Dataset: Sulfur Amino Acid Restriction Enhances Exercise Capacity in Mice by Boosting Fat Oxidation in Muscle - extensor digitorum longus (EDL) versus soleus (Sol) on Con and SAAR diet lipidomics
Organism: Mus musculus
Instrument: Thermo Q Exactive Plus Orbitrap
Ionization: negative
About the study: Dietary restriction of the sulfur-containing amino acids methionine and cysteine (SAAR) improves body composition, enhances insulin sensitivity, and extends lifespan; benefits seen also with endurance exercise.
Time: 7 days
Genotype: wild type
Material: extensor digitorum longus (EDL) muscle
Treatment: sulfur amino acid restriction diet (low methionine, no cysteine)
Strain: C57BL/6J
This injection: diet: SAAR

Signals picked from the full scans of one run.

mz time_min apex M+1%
671.587 12.20 1.0e6 44
273.135 12.20 8.3e5 -
806.498 12.20 7.0e5 47
451.343 12.20 5.1e5 32
423.384 12.20 3.1e5 -
745.610 12.20 2.9e5 -
525.250 12.20 2.5e5 46
907.534 12.20 2.4e5 48
582.417 12.20 2.3e5 -
816.519 12.20 2.0e5 -
960.764 12.20 2.0e5 58
560.447 12.20 1.8e5 -
583.420 12.20 1.5e5 -
383.296 12.20 1.4e5 -
645.412 12.20 1.3e5 -
299.259 12.20 1.3e5 -
760.515 12.20 1.3e5 -
201.802 12.20 1.1e5 -
530.377 12.20 1.0e5 -
698.606 12.22 1.1e6 51
883.534 12.22 8.9e5 46
494.401 12.22 8.8e5 45
595.567 12.22 2.2e5 -
651.557 12.22 1.7e5 -
924.597 12.22 1.6e5 -
621.372 12.22 1.6e5 -
806.609 12.22 1.1e5 -
337.311 12.22 1.1e5 -
485.347 12.22 1.0e5 -
734.310 12.25 5.5e5 31
295.264 12.25 4.4e5 -
987.621 12.25 2.2e5 55
859.535 12.25 1.8e5 -
798.532 12.25 1.8e5 67
894.529 12.25 1.7e5 52
596.569 12.25 1.5e5 -
359.296 12.25 1.4e5 -
484.344 12.25 1.4e5 -
769.503 12.25 1.3e5 -
255.822 12.25 1.3e5 -
557.397 12.25 1.3e5 -
421.331 12.25 1.2e5 -
597.564 12.27 4.7e5 43
793.504 12.27 2.6e5 61
858.529 12.27 2.0e5 -
433.296 12.27 1.2e5 -
940.854 12.27 1.1e5 -
904.572 12.29 3.0e5 59
701.585 12.29 1.3e5 -
257.819 12.29 1.2e5 -
809.518 12.29 1.1e5 -
951.525 12.32 3.2e5 72
375.290 12.32 3.0e5 21
413.218 12.32 2.9e5 28
263.950 12.32 2.7e5 -
600.485 12.32 2.6e5 -
795.593 12.32 2.3e5 60
419.297 12.32 1.7e5 -
469.295 12.32 1.4e5 -
954.497 12.32 1.4e5 -
314.221 12.32 1.3e5 -
415.285 12.32 1.3e5 -
967.757 12.32 1.3e5 68
921.735 12.32 1.3e5 -
515.214 12.32 1.1e5 -
201.113 12.32 1.0e5 -
259.119 12.32 1.0e5 -
981.770 12.32 9.9e4 -
641.523 12.32 9.8e4 -
732.295 12.34 7.7e5 33
372.317 12.34 6.9e5 -
349.269 12.34 3.2e5 -
505.463 12.34 3.1e5 28
427.246 12.34 3.0e5 31
454.265 12.34 2.3e5 34
374.294 12.34 2.0e5 -
369.211 12.34 2.0e5 -
387.309 12.34 1.5e5 -
496.312 12.34 1.5e5 -
351.266 12.34 1.3e5 -
890.556 12.34 1.3e5 -
913.584 12.34 1.2e5 -
704.021 12.34 1.2e5 -
503.432 12.34 1.1e5 -
613.499 12.34 1.1e5 -
414.289 12.34 1.1e5 -
351.327 12.34 1.0e5 -
570.475 12.36 6.2e5 33
543.455 12.36 5.8e5 40
778.595 12.36 1.4e5 -
773.535 12.39 3.4e5 64
640.517 12.39 2.3e5 -
479.447 12.39 2.2e5 36
639.263 12.39 1.9e5 41
589.482 12.39 1.2e5 -
618.191 12.39 1.1e5 -
495.442 12.39 1.0e5 -
832.513 12.41 6.5e5 53
484.306 12.41 5.9e5 30
577.521 12.41 5.8e5 39
810.529 12.41 3.6e5 52
337.236 12.41 1.6e5 -
446.328 12.41 1.5e5 -
383.317 12.43 3.8e5 28
283.109 12.43 1.9e5 -
523.510 12.43 1.7e5 36
604.175 12.43 1.1e5 -
446.364 12.46 9.6e5 33
882.530 12.46 8.2e5 -
896.568 12.46 4.4e5 58
422.320 12.46 2.8e5 33
795.519 12.46 2.2e5 -
464.294 12.46 1.8e5 -
670.615 12.46 1.3e5 -
816.519 12.48 8.0e5 49
417.301 12.48 4.1e5 33
930.586 12.48 3.5e5 66
605.377 12.48 3.3e5 34
796.517 12.48 2.4e5 34
521.374 12.48 1.3e5 -
517.389 12.48 1.0e5 -
499.380 12.48 9.9e4 -
830.535 12.50 6.1e5 48
655.422 12.50 4.5e5 41
806.535 12.50 3.8e5 51
771.519 12.50 3.6e5 62
997.582 12.50 2.6e5 65
961.606 12.50 1.1e5 72
835.535 12.53 5.7e5 -
940.548 12.53 3.3e5 60
709.433 12.53 2.4e5 42
926.535 12.53 1.1e5 45
721.504 12.55 9.3e5 43
844.533 12.55 5.2e5 43
738.486 12.55 3.0e5 46
575.236 12.55 2.4e5 42
430.332 12.55 1.4e5 -
416.022 12.55 1.0e5 -
365.343 12.57 6.0e5 26
551.505 12.57 3.6e5 39
721.648 12.57 3.4e5 59
688.493 12.57 1.1e5 -
800.523 12.57 1.1e5 -
747.567 12.60 9.7e5 40
724.622 12.60 3.3e5 37
697.603 12.60 2.1e5 -
414.302 12.60 1.7e5 -
364.322 12.60 1.4e5 -
397.312 12.60 1.3e5 -
549.379 12.60 1.1e5 -
459.189 12.60 1.1e5 -
434.309 12.62 9.1e5 29
379.283 12.62 4.9e5 30
411.348 12.62 3.6e5 25
635.563 12.62 2.6e5 40
375.291 12.62 2.5e5 -
675.268 12.62 1.6e5 -
794.499 12.62 1.5e5 -
312.291 12.62 1.2e5 -
997.892 12.62 1.1e5 -
734.311 12.64 8.9e5 32
975.621 12.64 7.3e5 58
978.595 12.64 5.2e5 61
750.306 12.64 3.3e5 31
737.286 12.64 1.4e5 -
537.416 12.64 1.2e5 -
584.490 12.64 1.2e5 -
591.536 12.64 1.2e5 -
527.359 12.64 1.2e5 -
710.267 12.64 1.2e5 -
648.249 12.64 1.1e5 -
335.296 12.64 1.1e5 -
397.332 12.67 8.5e5 30
521.494 12.67 8.3e5 39
433.311 12.67 1.2e5 -
717.572 12.69 9.6e5 -
774.507 12.69 8.0e5 54
665.573 12.69 2.7e5 40
888.576 12.69 2.1e5 -
821.606 12.69 1.9e5 62
842.581 12.69 1.6e5 -
966.563 12.69 1.4e5 -
608.571 12.69 1.4e5 -
251.166 12.69 1.3e5 -
658.278 12.69 1.3e5 -
670.563 12.69 1.2e5 -
633.474 12.69 1.0e5 -
504.349 12.71 7.8e5 34
829.522 12.71 3.6e5 -
782.476 12.71 1.5e5 -
896.543 12.71 1.4e5 60
639.448 12.71 1.0e5 -
750.531 12.74 9.4e5 38
549.416 12.74 5.1e5 42
612.413 12.74 1.5e5 -
375.327 12.74 1.3e5 -
437.328 12.74 1.1e5 -
637.578 12.76 3.2e5 -
418.297 12.76 2.2e5 -
223.029 12.76 1.0e5 -
908.545 12.76 9.9e4 -
850.539 12.78 3.8e5 54
660.461 12.78 1.5e5 -
439.416 12.78 1.4e5 -
377.086 12.78 1.1e5 -
500.337 12.78 1.1e5 -
924.596 12.78 1.0e5 -
353.343 12.81 9.2e5 24
644.242 12.81 3.3e5 27
254.249 12.81 3.1e5 -
425.364 12.81 2.3e5 31
991.552 12.81 2.0e5 68
323.296 12.81 1.9e5 -
705.571 12.81 1.4e5 44
819.650 12.81 1.1e5 -
758.477 12.83 5.4e5 47
732.295 12.83 4.1e5 29
471.442 12.83 3.1e5 31
732.590 12.83 2.2e5 53
595.495 12.83 1.7e5 -
425.400 12.83 1.3e5 -
766.500 12.83 1.3e5 -
509.458 12.83 1.1e5 -
603.443 12.83 1.0e5 -
812.502 12.85 6.8e5 51
968.560 12.85 3.6e5 34
967.555 12.85 3.5e5 -
752.579 12.85 1.4e5 -
501.395 12.85 1.3e5 -
838.320 12.85 1.0e5 -
862.595 12.85 9.9e4 -
839.619 12.88 9.0e5 58
486.359 12.88 1.7e5 -
857.594 12.88 1.4e5 58
894.503 12.88 1.3e5 52
800.521 12.88 1.2e5 -
831.558 12.88 1.0e5 -
870.548 12.90 5.1e5 51
379.358 12.90 4.5e5 31
894.547 12.90 2.9e5 64
565.521 12.90 2.6e5 33
714.507 12.90 1.7e5 -
924.551 12.90 1.7e5 56
791.638 12.90 1.5e5 -
503.063 12.90 1.3e5 -
435.327 12.90 1.2e5 -
647.599 12.90 1.1e5 -
389.343 12.90 1.0e5 -
780.518 12.90 9.8e4 -
764.500 12.92 2.4e5 55
634.296 12.92 1.6e5 -
515.374 12.92 1.3e5 -
766.617 12.92 1.3e5 -
347.154 12.92 1.2e5 -
733.566 12.92 1.2e5 -
501.066 12.92 1.2e5 -
467.410 12.92 1.2e5 -
664.293 12.92 1.1e5 -
519.348 12.95 1.5e5 40
649.579 12.95 1.1e5 -
678.614 12.95 1.0e5 -
550.334 12.97 5.2e5 35
658.277 12.97 2.7e5 -
753.451 12.97 1.6e5 -
686.569 12.97 1.2e5 -
856.511 12.99 7.0e5 50
627.500 12.99 6.3e5 50
765.610 12.99 4.1e5 -
779.295 12.99 3.3e5 31
411.348 12.99 3.1e5 36
652.287 12.99 2.8e5 47
938.512 12.99 1.2e5 77
826.563 12.99 1.1e5 -
679.626 12.99 1.1e5 -
675.268 12.99 1.1e5 -
810.529 13.02 7.6e5 48
874.560 13.02 4.1e5 58
844.550 13.02 3.6e5 54
830.534 13.02 2.9e5 -
778.594 13.02 2.4e5 -
790.632 13.02 2.2e5 -
611.411 13.02 1.9e5 46
474.286 13.02 1.6e5 -
579.500 13.02 1.0e5 -
535.509 13.04 5.8e5 37
861.593 13.04 5.5e5 -
751.577 13.04 2.8e5 -
651.594 13.04 2.0e5 50
725.642 13.04 1.8e5 -
737.284 13.04 1.8e5 -
710.266 13.04 1.7e5 -
720.295 13.04 1.5e5 -
381.338 13.04 1.3e5 -
659.550 13.04 1.3e5 -
671.417 13.04 1.2e5 -
284.296 13.04 1.1e5 -
430.332 13.06 8.6e5 38
745.609 13.06 6.1e5 -
537.380 13.06 3.7e5 41
607.567 13.06 3.2e5 -
737.539 13.06 2.8e5 54
623.562 13.06 2.4e5 57
328.286 13.06 2.0e5 -
902.555 13.06 1.8e5 45
719.619 13.06 1.5e5 -
762.249 13.06 1.5e5 -
920.519 13.06 1.2e5 -
753.578 13.06 1.1e5 -
955.846 13.06 9.9e4 -
838.517 13.09 8.0e5 45
687.544 13.09 6.5e5 44
510.395 13.09 5.5e5 39
521.385 13.09 5.5e5 29
461.364 13.09 5.4e5 30
866.570 13.09 3.6e5 -
821.535 13.09 3.5e5 -
685.396 13.09 3.4e5 44
739.407 13.09 3.2e5 54
605.551 13.09 3.0e5 -
437.400 13.09 2.2e5 -
803.653 13.09 2.1e5 -
663.594 13.09 2.1e5 -
621.583 13.09 2.0e5 51
747.568 13.09 1.9e5 -
638.582 13.09 1.7e5 -
725.427 13.09 1.6e5 -
760.902 13.09 1.5e5 -
947.912 13.09 1.3e5 -
633.583 13.09 1.2e5 -
453.431 13.09 1.2e5 -
683.596 13.09 1.2e5 -
751.647 13.09 1.2e5 -
677.575 13.09 9.8e4 -
824.626 13.11 1.1e6 -
709.647 13.11 9.8e5 51
932.601 13.11 8.0e5 59
777.632 13.11 6.8e5 44
424.063 13.11 3.3e5 -
787.657 13.11 3.0e5 47
861.740 13.11 2.8e5 -
863.360 13.11 2.7e5 -
426.059 13.11 1.7e5 -
753.673 13.11 1.7e5 -
975.817 13.11 1.4e5 -
767.648 13.11 1.2e5 -
679.589 13.11 1.1e5 -
593.515 13.11 1.1e5 -
770.535 13.11 1.0e5 -
841.568 13.13 4.1e5 -
918.586 13.13 3.4e5 42
732.295 13.13 2.9e5 -
908.519 13.13 2.4e5 -
213.150 13.13 1.9e5 -
282.280 13.13 1.8e5 -
803.616 13.13 1.4e5 -
816.483 13.13 1.4e5 -
808.492 13.15 7.6e5 62
686.478 13.15 3.8e5 38
551.541 13.15 3.1e5 46
794.535 13.15 2.9e5 64
487.262 13.15 2.4e5 -
865.533 13.15 2.4e5 -
808.549 13.15 2.2e5 57
600.331 13.15 1.9e5 -
606.555 13.15 1.8e5 -
567.281 13.15 1.7e5 -
653.573 13.15 1.6e5 -
708.623 13.15 1.2e5 -
478.253 13.15 1.1e5 -
804.658 13.15 9.7e4 -
655.422 13.18 9.8e5 42
924.573 13.18 7.3e5 68
519.478 13.18 4.9e5 37
939.849 13.18 4.3e5 49
684.607 13.18 4.1e5 -
588.478 13.18 3.3e5 57
807.630 13.18 3.2e5 61
920.561 13.18 2.9e5 -
284.260 13.18 2.8e5 -
612.273 13.18 2.2e5 -
579.394 13.18 2.0e5 -
488.258 13.18 1.8e5 -
375.309 13.18 1.8e5 -
710.478 13.18 1.7e5 -
648.248 13.18 1.5e5 -
407.283 13.18 1.5e5 -
389.308 13.18 1.5e5 -
740.526 13.18 1.3e5 -
207.139 13.18 1.2e5 -
866.495 13.18 1.2e5 -
227.165 13.18 1.2e5 -
653.607 13.18 1.1e5 -
750.305 13.20 6.7e5 42
683.606 13.20 5.8e5 -
639.443 13.20 5.4e5 50
787.621 13.20 4.8e5 65
744.279 13.20 4.8e5 48
825.631 13.20 4.7e5 27
967.880 13.20 4.7e5 78
654.303 13.20 3.9e5 -
